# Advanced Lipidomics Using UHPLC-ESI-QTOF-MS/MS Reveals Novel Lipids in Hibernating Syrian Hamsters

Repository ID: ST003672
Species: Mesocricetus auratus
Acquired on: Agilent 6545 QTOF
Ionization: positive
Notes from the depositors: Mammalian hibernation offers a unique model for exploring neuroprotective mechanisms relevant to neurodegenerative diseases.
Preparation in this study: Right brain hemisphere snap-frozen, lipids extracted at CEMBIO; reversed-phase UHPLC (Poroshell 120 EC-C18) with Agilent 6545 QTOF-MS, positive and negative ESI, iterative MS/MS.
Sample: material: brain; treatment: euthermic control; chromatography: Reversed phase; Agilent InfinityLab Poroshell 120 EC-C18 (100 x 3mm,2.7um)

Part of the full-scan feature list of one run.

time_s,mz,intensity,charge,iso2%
126,568.340,4.1e4,1,6
127,502.292,2.3e4,1,5
128,407.301,1.0e4,1,-
129,465.355,1.4e4,1,6
130,544.340,7.5e4,1,5
131,526.293,7.8e4,1,4
131,342.299,2.0e4,1,3
131,548.274,1.2e4,1,-
132,272.295,7.2e3,1,-
134,341.279,1.8e4,-,-
134,520.339,1.1e4,1,-
135,524.294,7.9e3,1,-
136,502.293,6.3e4,1,5
140,491.370,2.4e4,1,6
140,433.317,1.9e4,1,5
140,459.344,7.7e3,1,-
144,368.316,2.7e4,1,3
145,496.340,1.2e5,1,4
145,400.342,4.7e4,1,-
145,922.010,3.9e4,1,-
150,329.280,2.2e4,1,3
151,288.290,1.7e5,1,2
151,454.293,9.7e3,1,-
152,300.290,1.8e4,1,3
152,282.279,7.2e3,1,-
154,317.248,1.1e4,1,-
156,522.355,9.1e4,1,4
156,426.358,4.6e4,1,-
156,412.389,7.3e3,1,-
157,496.341,1.0e6,1,4
157,554.393,7.4e4,1,4
157,518.322,6.1e4,1,5
157,104.107,1.5e4,1,-
161,638.402,8.1e3,1,9
161,302.305,7.1e3,1,-
162,480.309,6.2e4,1,4
162,454.293,5.3e4,1,4
162,410.374,1.1e4,1,-
162,502.290,1.1e4,1,-
162,476.275,9.6e3,1,-
164,355.296,2.5e4,1,4
166,530.324,9.4e3,1,9
167,522.356,4.8e5,1,4
167,544.337,2.4e4,1,5
167,580.408,1.9e4,1,7
167,104.107,1.2e4,1,-
168,582.340,1.0e4,-,-
168,406.343,7.0e3,1,-
168,348.289,6.9e3,1,-
169,596.355,7.8e3,1,-
172,343.296,1.9e4,1,3
173,480.309,1.1e5,1,4
173,502.290,1.6e4,1,6
173,524.272,7.3e3,1,-
175,530.324,1.9e4,1,8
175,526.314,1.7e4,1,6
180,316.321,1.3e5,1,2
180,493.386,1.9e4,1,5
180,435.333,1.1e4,1,6
183,409.330,7.6e3,1,-
184,370.332,2.4e4,1,5
184,467.384,1.2e4,-,-
185,438.297,2.0e4,1,-
191,300.290,1.9e4,1,-
194,464.314,3.4e4,1,4
197,428.374,4.8e4,1,-
197,524.371,1.9e4,1,5
202,326.305,2.5e4,1,-
202,384.358,1.3e4,1,-
202,482.324,1.1e4,1,-
203,357.311,2.8e4,1,3
204,454.389,1.2e4,1,-
205,353.266,1.0e4,1,-
207,316.321,8.5e4,1,2
208,524.372,2.5e5,1,4
208,546.353,1.3e4,1,-
208,104.107,8.3e3,1,-
208,582.424,7.1e3,1,-
209,508.340,2.8e4,1,5
213,482.324,1.6e5,1,4
213,353.266,4.6e4,1,3
213,331.284,3.6e4,1,-
213,504.306,2.6e4,1,5
213,526.288,1.3e4,1,-
213,313.274,1.2e4,1,-
213,727.601,1.1e4,1,13
213,348.311,8.4e3,1,-
214,550.387,2.0e4,1,6
219,508.340,2.5e4,1,5
224,444.379,3.5e4,1,4
224,632.392,7.4e3,1,11
234,466.329,2.7e4,1,4
236,444.379,4.2e4,1,4
252,381.298,2.1e4,1,-
258,497.395,1.1e4,1,-
260,381.298,8.0e4,1,3
260,359.316,3.9e4,1,3
260,391.284,3.4e4,1,-
260,376.342,1.5e4,1,-
260,341.305,1.2e4,1,-
260,149.023,8.6e3,1,-
260,739.605,7.7e3,1,13
261,449.337,1.2e4,1,7
263,367.336,1.4e4,1,-
265,371.316,1.5e4,1,5
267,401.341,5.4e4,-,-
283,368.425,2.5e4,1,5
297,776.580,2.9e4,1,10
299,338.342,2.2e4,1,-
303,1065.041,8.1e3,2,-
312,792.575,3.4e4,1,12
312,776.580,3.4e4,1,11
318,774.564,1.2e4,1,-
332,657.235,1.9e4,1,7
332,941.475,1.0e4,2,-
348,429.373,2.2e4,1,-
351,623.503,7.9e3,1,11
356,675.543,7.8e3,1,9
362,599.504,6.6e4,1,8
362,881.515,2.6e4,1,14
362,859.533,2.2e4,1,12
362,903.496,1.2e4,1,15
369,625.519,2.6e4,1,11
369,907.530,1.2e4,1,15
370,885.548,1.1e4,1,15
370,878.569,1.0e4,1,18
370,721.506,8.2e3,1,18
373,543.343,1.6e4,-,-
374,589.461,1.6e4,1,-
375,599.503,7.1e3,1,-
379,836.524,8.3e3,1,19
382,834.527,7.7e3,1,-
383,854.569,1.7e4,1,16
383,744.598,8.5e3,1,11
393,102.128,2.5e4,-,-
393,780.553,9.9e3,1,-
397,125.107,2.0e4,-,-
398,728.603,2.8e4,1,11
398,830.569,1.3e4,1,14
398,750.585,1.1e4,1,17
401,385.346,2.0e4,1,5
412,806.569,1.0e4,1,16
414,111.092,1.5e4,1,-
418,577.519,1.5e4,1,9
428,139.123,1.0e4,-,-
432,640.587,1.5e4,1,8
434,725.557,2.0e4,1,11
434,945.617,1.3e4,1,15
435,703.577,1.0e6,1,7
435,627.535,1.7e5,1,9
435,887.565,5.4e4,1,13
435,931.528,2.3e4,1,15
435,904.590,1.2e4,1,18
435,756.553,9.8e3,1,16
436,909.547,9.5e4,1,12
436,577.519,4.3e4,1,8
436,656.539,1.1e4,1,17
436,598.486,1.1e4,1,-
436,443.305,9.8e3,-,-
437,771.515,2.0e4,1,12
437,409.321,1.0e4,1,8
437,429.289,8.5e3,-,-
438,395.305,1.2e4,1,7
438,369.351,9.7e3,1,-
438,423.336,8.5e3,1,10
439,706.540,6.5e5,1,7
440,836.545,4.0e5,1,11
440,858.526,1.2e5,1,12
440,764.591,1.1e5,1,8
441,800.636,1.3e4,1,17
442,784.509,1.3e4,1,-
443,762.528,3.8e4,1,-
443,880.507,2.7e4,1,14
443,894.598,1.2e4,1,16
443,892.617,8.5e3,1,-
444,902.489,1.2e4,1,15
444,700.571,8.1e3,1,14
444,882.601,7.3e3,1,21
445,758.625,1.7e4,1,13
445,536.503,1.5e4,1,9
445,518.493,7.5e3,1,10
446,594.557,4.5e4,1,9
446,722.554,1.0e4,1,-
447,806.572,2.2e6,1,12
448,864.625,8.6e5,1,13
448,828.552,1.2e5,1,11
453,729.591,1.8e5,1,8
453,751.572,1.6e4,1,13
455,732.556,1.2e6,1,8
455,790.609,5.1e5,1,9
455,754.536,6.1e4,1,-
457,788.544,5.3e4,1,-
457,810.525,1.2e4,1,-
460,832.587,3.5e5,1,11
460,890.639,1.4e5,1,13
460,854.567,2.6e4,1,15
460,840.554,1.3e4,1,18
461,764.525,5.6e5,1,9
461,786.505,1.0e5,1,-
461,822.576,6.8e4,1,12
